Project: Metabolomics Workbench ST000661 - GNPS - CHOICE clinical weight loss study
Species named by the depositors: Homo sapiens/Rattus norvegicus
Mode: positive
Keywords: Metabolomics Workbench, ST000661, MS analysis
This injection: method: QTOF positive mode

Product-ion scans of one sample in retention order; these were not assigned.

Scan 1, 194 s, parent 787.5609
(787.5588, 100%)
(443.2683, 67%)
(727.5380, 35%)
(309.2119, 15%)
(635.4933, 11%)
(653.5038, 11%)
(383.2473, 7%)
(503.1892, 7%)
(383.2636, 5%)
(401.2527, 4%)
(184.0728, 3%)
(327.2195, 2%)
(725.2713, 2%)
(728.4183, 2%)
(727.4868, 2%)
(401.2734, 2%)
(475.3107, 1%)

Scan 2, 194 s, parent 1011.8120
(1011.8109, 100%)
(667.5174, 85%)
(727.5453, 13%)
(309.2097, 4%)
(1008.6248, 4%)
(653.5101, 2%)
(401.2569, 2%)

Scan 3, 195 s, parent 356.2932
(356.2966, 100%)
(338.1995, 5%)
(338.2280, 5%)

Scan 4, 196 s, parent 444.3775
(444.3799, 100%)
(59.0640, 77%)
(324.2385, 24%)
(310.2115, 17%)
(324.2299, 13%)
(383.2419, 9%)
(59.0864, 4%)
(342.2402, 2%)

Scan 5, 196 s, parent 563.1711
(563.1705, 100%)
(533.1627, 27%)
(117.0119, 20%)
(481.2100, 13%)
(369.0496, 7%)
(371.0598, 4%)
(561.3876, 4%)
(281.0332, 3%)
(75.0021, 1%)

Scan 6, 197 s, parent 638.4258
(638.4252, 100%)
(582.2430, 18%)
(59.0647, 15%)
(517.2460, 10%)
(518.2551, 9%)
(578.2665, 8%)
(59.0742, 5%)

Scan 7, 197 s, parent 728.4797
(728.4789, 100%)
(545.4186, 41%)
(668.5333, 15%)
(184.0728, 9%)
(146.9803, 2%)

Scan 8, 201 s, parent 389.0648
(195.0358, 100%)
(116.9684, 39%)
(371.0543, 23%)
(389.0645, 10%)
(134.9790, 6%)
(152.9889, 2%)

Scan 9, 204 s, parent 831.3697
(831.3702, 100%)
(195.0358, 24%)
(637.3419, 20%)
(619.0087, 4%)
(116.9693, 2%)
(637.0071, 2%)
(618.0113, 2%)
(581.2711, 2%)
(813.0399, 1%)
(442.9796, 1%)
(828.7287, 1%)

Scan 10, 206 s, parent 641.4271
(219.1738, 100%)
(641.4233, 29%)
(389.0740, 10%)
(219.1942, 5%)
(219.2016, 3%)

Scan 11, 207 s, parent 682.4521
(637.3389, 100%)
(59.0612, 4%)

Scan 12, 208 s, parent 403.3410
(385.3398, 100%)
(403.3444, 24%)
(195.0320, 7%)
(95.0856, 5%)
(267.2678, 3%)

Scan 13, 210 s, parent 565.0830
(371.0543, 100%)
(195.0367, 30%)
(329.0069, 16%)
(565.0822, 10%)
(310.9953, 5%)
(353.0447, 5%)
(268.9481, 5%)
(116.9693, 3%)
(295.0016, 2%)

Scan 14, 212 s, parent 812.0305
(618.0027, 100%)
(812.0314, 41%)
(441.9897, 20%)
(515.8991, 6%)
(355.8797, 6%)
(618.1827, 5%)
(575.9487, 4%)
(533.8998, 2%)
(353.0393, 2%)

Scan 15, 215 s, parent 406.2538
(406.2557, 100%)
(195.0378, 21%)
(196.0408, 20%)
(212.1351, 19%)
(232.9840, 6%)
(192.0735, 5%)
(346.0157, 4%)
(323.2696, 3%)

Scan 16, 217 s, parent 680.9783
(486.9548, 100%)
(680.9848, 59%)
(450.9758, 57%)
(195.0364, 44%)
(626.9909, 40%)
(468.9437, 6%)
(621.0207, 4%)
(116.9667, 3%)

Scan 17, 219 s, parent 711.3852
(711.3812, 100%)
(59.0622, 76%)
(219.1739, 20%)
(369.1743, 16%)
(621.3197, 14%)
(607.0602, 13%)

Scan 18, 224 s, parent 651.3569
(651.3575, 100%)
(595.3176, 20%)
(195.0344, 12%)
(353.1912, 10%)
(595.2855, 8%)
(195.0476, 4%)
(165.0303, 2%)
(116.9655, 1%)
(116.9838, 1%)

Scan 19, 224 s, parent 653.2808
(653.2828, 100%)
(597.2294, 25%)
(541.1547, 16%)
(329.0998, 4%)
(485.0904, 3%)
(409.0693, 1%)

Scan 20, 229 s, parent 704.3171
(687.2964, 100%)
(631.2288, 33%)
(387.1467, 6%)
(575.1713, 5%)
(519.1216, 4%)
(687.2466, 3%)
(331.0883, 3%)
(704.3071, 2%)

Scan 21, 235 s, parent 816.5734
(816.5721, 100%)
(184.0735, 15%)
(798.5629, 12%)
(676.4557, 2%)
(185.0792, 1%)
(780.5695, 1%)

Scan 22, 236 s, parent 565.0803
(371.0539, 100%)
(195.0357, 28%)
(329.0083, 13%)
(565.0880, 10%)
(310.9959, 6%)
(268.9488, 4%)
(116.9687, 3%)
(353.0434, 3%)

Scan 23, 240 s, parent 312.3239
(312.3274, 100%)
(118.0874, 34%)
(211.1172, 3%)
(252.0144, 1%)

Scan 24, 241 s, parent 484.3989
(323.2172, 100%)
(421.3843, 23%)

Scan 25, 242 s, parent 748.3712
(748.3722, 100%)
(542.2062, 14%)
(378.1740, 12%)
(184.0723, 11%)
(562.2571, 9%)
(83.0504, 4%)

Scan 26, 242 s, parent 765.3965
(748.3619, 100%)
(765.4008, 44%)
(542.1880, 18%)
(580.5373, 16%)
(705.2397, 6%)
(542.2144, 5%)
(314.9867, 4%)
(195.0358, 3%)

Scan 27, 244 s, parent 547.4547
(530.4315, 100%)
(547.4612, 19%)
(427.0093, 7%)
(530.4665, 6%)

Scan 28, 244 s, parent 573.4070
(573.4036, 100%)
(195.0347, 19%)
(59.0615, 2%)
(59.0699, 2%)

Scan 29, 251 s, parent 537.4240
(537.4261, 100%)
(59.0626, 18%)
(195.0359, 9%)
(477.3279, 7%)

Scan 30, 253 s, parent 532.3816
(532.3809, 100%)
(370.3325, 47%)
(353.3073, 17%)
(195.0362, 10%)
(175.1507, 7%)
(85.1032, 7%)
(149.1313, 5%)
(325.3087, 5%)
(307.2976, 5%)
(71.0919, 5%)
(99.1187, 3%)
(69.0726, 2%)

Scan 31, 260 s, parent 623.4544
(623.4551, 100%)
(59.0644, 14%)
(371.0558, 5%)
(545.2772, 3%)
(195.0389, 1%)

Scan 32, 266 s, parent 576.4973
(559.4688, 100%)
(576.4955, 68%)
(279.2297, 25%)
(541.4624, 21%)
(523.4370, 14%)
(319.2695, 7%)
(541.4951, 4%)
(461.3594, 4%)
(435.3582, 4%)
(389.3416, 4%)
(137.1345, 4%)
(205.1858, 3%)

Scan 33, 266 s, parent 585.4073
(585.4125, 100%)
(195.0350, 20%)
(567.2803, 2%)
(420.0547, 2%)
(371.0583, 2%)
(116.9654, 2%)
(195.0564, 1%)
(133.0985, 1%)

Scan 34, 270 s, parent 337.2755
(277.0274, 100%)
(321.3060, 62%)
(279.0974, 43%)
(125.0957, 19%)
(174.9253, 17%)
(84.0821, 16%)
(116.9688, 9%)
(59.0613, 7%)

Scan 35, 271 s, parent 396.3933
(59.0642, 100%)
(149.0242, 68%)
(396.3902, 43%)
(379.2141, 30%)
(202.0506, 27%)
(338.3393, 10%)
(59.0848, 10%)
(140.9931, 9%)
(101.0619, 7%)
(55.0585, 6%)
(261.1701, 6%)
(113.1296, 4%)
(379.3095, 3%)

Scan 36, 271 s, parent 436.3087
(436.3068, 100%)
(376.2939, 57%)
(338.2446, 6%)
(98.9732, 5%)
(394.3180, 5%)
(374.2659, 2%)

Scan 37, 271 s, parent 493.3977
(433.0146, 100%)
(452.3060, 77%)
(392.2667, 71%)
(451.0274, 51%)
(195.0381, 50%)
(59.0711, 28%)
(57.0750, 27%)
(84.0976, 22%)
(159.0762, 15%)

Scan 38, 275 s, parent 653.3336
(653.3353, 100%)
(439.1384, 17%)
(597.1359, 13%)
(147.0232, 12%)
(447.1653, 8%)
(147.1139, 5%)
(391.1103, 5%)
(651.2430, 5%)
(180.9837, 3%)
(210.9944, 3%)
(229.0039, 2%)
(417.1505, 2%)
(161.1332, 1%)
(593.0545, 1%)
(83.0482, 1%)
(417.1649, 1%)

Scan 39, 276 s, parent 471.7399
(271.2471, 100%)
(270.2443, 41%)
(417.1607, 27%)
(469.9083, 19%)
(228.2081, 10%)
(271.2733, 4%)

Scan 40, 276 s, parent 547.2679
(547.2693, 100%)
(427.0149, 54%)
(487.0354, 24%)
(324.9094, 16%)
(59.0612, 8%)
(232.9791, 7%)
(59.0686, 4%)
(195.0376, 3%)
(342.9145, 3%)
(116.9699, 2%)
(232.9989, 2%)
(146.8737, 2%)

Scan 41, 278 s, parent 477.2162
(417.1611, 100%)
(335.1780, 80%)
(361.0970, 44%)
(279.1172, 32%)
(271.2055, 24%)
(223.0511, 22%)
(215.1412, 8%)
(305.0334, 8%)
(243.1757, 7%)
(195.0408, 7%)
(281.1240, 6%)
(241.0626, 6%)
(147.1188, 6%)
(147.0189, 5%)
(477.2159, 3%)
(243.1958, 3%)
(161.1349, 3%)
(121.1031, 2%)

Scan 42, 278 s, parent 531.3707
(531.3697, 100%)
(59.0623, 14%)
(59.0734, 4%)
(337.1700, 1%)

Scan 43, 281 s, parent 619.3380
(509.1883, 100%)
(223.0500, 93%)
(453.1204, 75%)
(565.2595, 63%)
(271.2083, 58%)
(224.0560, 27%)

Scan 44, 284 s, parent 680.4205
(621.3112, 100%)
(59.0642, 92%)
(509.1853, 18%)
(565.2524, 13%)
(678.2143, 11%)
(60.0658, 7%)
(622.3160, 7%)
(60.0845, 7%)
(453.1244, 5%)
(335.1785, 4%)
(279.1131, 4%)

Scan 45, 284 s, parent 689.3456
(689.3473, 100%)
(69.0467, 18%)
(621.3254, 8%)
(621.2949, 5%)
(629.3227, 4%)
(687.1624, 3%)
(647.3475, 3%)
(184.0762, 3%)
(629.3444, 2%)
(565.2360, 1%)

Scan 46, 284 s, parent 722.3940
(621.3105, 100%)
(722.4029, 50%)
(509.1853, 10%)
(565.2468, 8%)
(453.1218, 4%)
(433.1525, 4%)
(102.1291, 3%)
(279.1135, 2%)

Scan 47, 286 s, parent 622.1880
(510.1884, 100%)
(566.2515, 75%)
(509.1846, 45%)
(454.1253, 28%)
(223.0522, 21%)
(565.2485, 20%)
(453.1237, 17%)
(279.1152, 16%)
(335.1772, 15%)
(336.1813, 14%)
(280.1193, 10%)
(272.2092, 10%)
(271.2057, 10%)
(224.0553, 9%)
(434.1563, 8%)
(433.1515, 6%)
(398.0653, 5%)
(397.0605, 4%)

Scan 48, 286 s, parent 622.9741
(510.1900, 100%)
(566.2534, 71%)
(509.1888, 38%)
(454.1263, 28%)
(223.0514, 18%)
(336.1791, 16%)
(511.1904, 14%)
(453.1254, 14%)
(567.2495, 11%)
(565.2437, 11%)
(279.1131, 10%)
(224.0576, 10%)
(335.1778, 10%)
(272.2104, 9%)
(280.1185, 9%)
(434.1570, 8%)
(271.2044, 8%)
(397.0557, 5%)

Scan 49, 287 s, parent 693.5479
(693.5461, 100%)
(184.0740, 36%)
(621.3038, 10%)
(185.0763, 5%)
(509.1899, 4%)
(186.0762, 3%)
(124.9990, 3%)
(633.4667, 2%)
(595.5175, 2%)
(353.1895, 1%)
(675.4886, 1%)
(185.0923, 1%)

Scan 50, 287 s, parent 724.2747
(683.2285, 100%)
(622.3114, 6%)
(683.2870, 4%)
(667.1979, 2%)
(667.2204, 2%)

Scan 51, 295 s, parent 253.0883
(195.0366, 100%)
(116.9688, 71%)
(59.0646, 43%)
(253.0910, 8%)
(134.9795, 5%)
(152.9888, 3%)
(88.9382, 2%)
(114.9550, 2%)

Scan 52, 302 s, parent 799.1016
(411.0486, 100%)
(217.0194, 55%)
(781.0793, 34%)
(605.0836, 30%)
(799.1017, 29%)
(698.5659, 24%)
(702.0244, 21%)
(697.5130, 12%)
(587.0508, 11%)
(556.4893, 11%)
(698.5062, 9%)
(605.1229, 6%)
(217.0439, 5%)
(604.0217, 3%)

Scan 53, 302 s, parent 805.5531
(805.5521, 100%)
(746.4633, 18%)
(697.5232, 11%)
(787.5955, 9%)
(611.1898, 6%)
(611.4532, 4%)
(649.4280, 4%)
(184.0723, 3%)
(185.0753, 3%)
(622.4776, 2%)
(555.4549, 2%)
(514.4418, 2%)
(60.0853, 2%)
(786.5922, 1%)
(770.5062, 1%)
(770.5375, 1%)
(746.5056, 1%)
(104.1107, 1%)

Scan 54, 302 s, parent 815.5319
(195.0358, 100%)
(815.5433, 36%)
(698.5242, 14%)
(697.5279, 10%)
(638.4437, 9%)
(755.4886, 4%)
(219.1782, 4%)
(116.9671, 3%)
(184.0722, 3%)
(797.5712, 3%)
(686.3591, 3%)
(514.4578, 3%)
(795.4951, 2%)
(639.4478, 2%)
(134.9810, 2%)

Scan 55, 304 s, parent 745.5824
(745.5786, 100%)
(184.0737, 37%)
(514.4539, 34%)
(638.4501, 19%)
(463.3310, 18%)
(727.5718, 12%)
(686.4420, 8%)
(474.4581, 7%)
(697.5217, 6%)
(687.5342, 4%)
(219.1812, 3%)
(689.4033, 3%)
(429.3767, 3%)
(728.5005, 2%)
(687.5231, 1%)
(492.4924, 1%)
(146.9809, 1%)
(280.2660, 1%)

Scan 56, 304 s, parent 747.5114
(688.4638, 100%)
(564.4742, 74%)
(184.0739, 44%)
(171.1172, 7%)
(185.0751, 7%)
(519.2614, 6%)

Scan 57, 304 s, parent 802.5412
(784.5850, 100%)
(184.0731, 33%)
(608.4646, 22%)
(697.5374, 8%)
(503.2915, 5%)
(638.4543, 3%)
(514.4726, 3%)
(444.2211, 2%)

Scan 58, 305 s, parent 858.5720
(858.5804, 100%)
(798.4727, 15%)
(800.5715, 10%)
(773.5189, 10%)
(675.5499, 9%)
(184.0761, 6%)
(262.2530, 5%)
(516.4960, 5%)
(800.5831, 4%)
(59.0631, 4%)
(534.4785, 3%)
(799.4879, 3%)
(307.0053, 2%)
(518.5046, 2%)
(516.4798, 2%)
(755.4868, 1%)
(696.5739, 1%)
(798.5139, 1%)

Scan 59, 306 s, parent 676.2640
(184.0737, 100%)
(185.0765, 8%)
(125.0002, 7%)
(616.1854, 5%)
(657.5374, 4%)
(658.5426, 3%)
(674.4154, 3%)
(166.0649, 2%)
(86.0987, 2%)

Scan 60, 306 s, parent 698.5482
(639.4557, 100%)
(515.4634, 59%)
(514.4601, 11%)
(638.4508, 11%)
(146.9825, 3%)

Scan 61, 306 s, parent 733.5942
(675.5428, 100%)
(184.0736, 33%)
(733.5875, 16%)

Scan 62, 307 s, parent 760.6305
(760.6271, 100%)
(184.0731, 31%)
(86.0985, 13%)
(689.5651, 6%)
(198.0865, 3%)
(758.2121, 2%)
(185.0742, 2%)
(86.1164, 2%)
(702.5443, 2%)
(743.5336, 1%)
(308.3021, 1%)
(702.5032, 1%)

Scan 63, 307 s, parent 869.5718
(675.5409, 100%)
(184.0732, 29%)
(869.5710, 16%)

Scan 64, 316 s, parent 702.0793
(184.0737, 100%)
(125.0010, 6%)
(683.5444, 5%)
(86.0997, 2%)
(699.3411, 2%)

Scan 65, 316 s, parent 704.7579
(184.0737, 100%)
(185.0769, 36%)
(186.0784, 29%)
(187.0804, 5%)
(686.5606, 4%)
(124.9995, 3%)

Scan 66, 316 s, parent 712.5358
(712.5380, 100%)
(184.0721, 27%)
(683.0142, 7%)
(701.5411, 5%)
(701.5748, 4%)
(695.3156, 4%)
(500.4798, 3%)
(186.0802, 3%)
(518.4946, 3%)
(262.2767, 2%)
(664.4581, 2%)
(86.1029, 1%)
(540.4910, 1%)

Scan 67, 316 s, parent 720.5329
(720.5328, 100%)
(500.4806, 12%)
(518.4913, 9%)
(691.0007, 8%)
(680.4375, 4%)
(280.2647, 3%)
(184.0732, 3%)
(650.4386, 3%)
(461.7977, 2%)
(718.2272, 2%)
(262.2607, 1%)
(432.2556, 1%)
(185.0771, 1%)
(620.0260, 1%)
(691.0226, 1%)
(370.2551, 1%)
(579.5314, 1%)
(518.2441, 1%)

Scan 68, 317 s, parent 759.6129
(701.5594, 100%)
(184.0733, 36%)

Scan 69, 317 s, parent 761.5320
(761.5402, 100%)
(703.5756, 29%)
(723.5450, 29%)
(731.5217, 28%)
(184.0740, 24%)
(219.1744, 22%)
(664.4774, 16%)
(540.4832, 12%)
(702.5701, 10%)
(701.9896, 9%)
(185.0740, 7%)
(744.4557, 6%)
(703.6026, 6%)
(444.2168, 5%)
(472.7803, 5%)
(632.3340, 3%)
(664.4418, 3%)
(723.5219, 3%)

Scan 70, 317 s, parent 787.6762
(184.0738, 100%)
(86.0988, 84%)
(716.5695, 75%)
(575.4965, 47%)
(716.6022, 35%)
(757.4804, 18%)
(198.0922, 17%)
(473.1856, 14%)
(71.0788, 14%)
(785.1288, 14%)
(199.0947, 9%)
(125.0010, 7%)
(198.0849, 7%)

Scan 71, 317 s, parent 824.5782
(824.5715, 100%)
(184.0730, 16%)
(806.5686, 8%)
(723.5428, 4%)
(765.4944, 3%)
(799.5135, 2%)
(799.5281, 2%)
(185.0771, 2%)
(444.2032, 2%)
(641.5109, 2%)
(806.5353, 2%)
(765.4016, 2%)
(821.9243, 1%)
(444.2313, 1%)
(764.4789, 1%)
(765.4601, 1%)
(680.4578, 1%)
(185.0915, 1%)

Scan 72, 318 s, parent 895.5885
(701.5579, 100%)
(184.0732, 23%)
(895.5817, 16%)

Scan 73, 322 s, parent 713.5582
(713.5494, 100%)
(184.0738, 19%)
(654.4730, 17%)
(530.4835, 6%)
(684.0160, 2%)
(654.5050, 2%)
(696.5370, 2%)
(529.4777, 1%)
(528.4696, 1%)
(572.4870, 1%)
(703.4779, 1%)
(696.3155, 1%)
(653.4745, 1%)
(146.9852, 1%)
(530.4479, 1%)
(184.1002, 1%)
(195.0371, 1%)
(500.4793, 1%)

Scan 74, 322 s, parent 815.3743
(815.3669, 100%)
(195.0370, 61%)
(621.0403, 33%)
(603.0276, 25%)
(797.0593, 20%)
(427.0123, 17%)
(621.3489, 12%)
(609.2785, 6%)
(116.9677, 5%)
(389.1895, 3%)
(362.1655, 3%)
(564.3281, 2%)
(609.2595, 2%)
(812.7930, 1%)
(797.3677, 1%)
(232.9825, 1%)
(500.9117, 1%)
(134.9788, 1%)
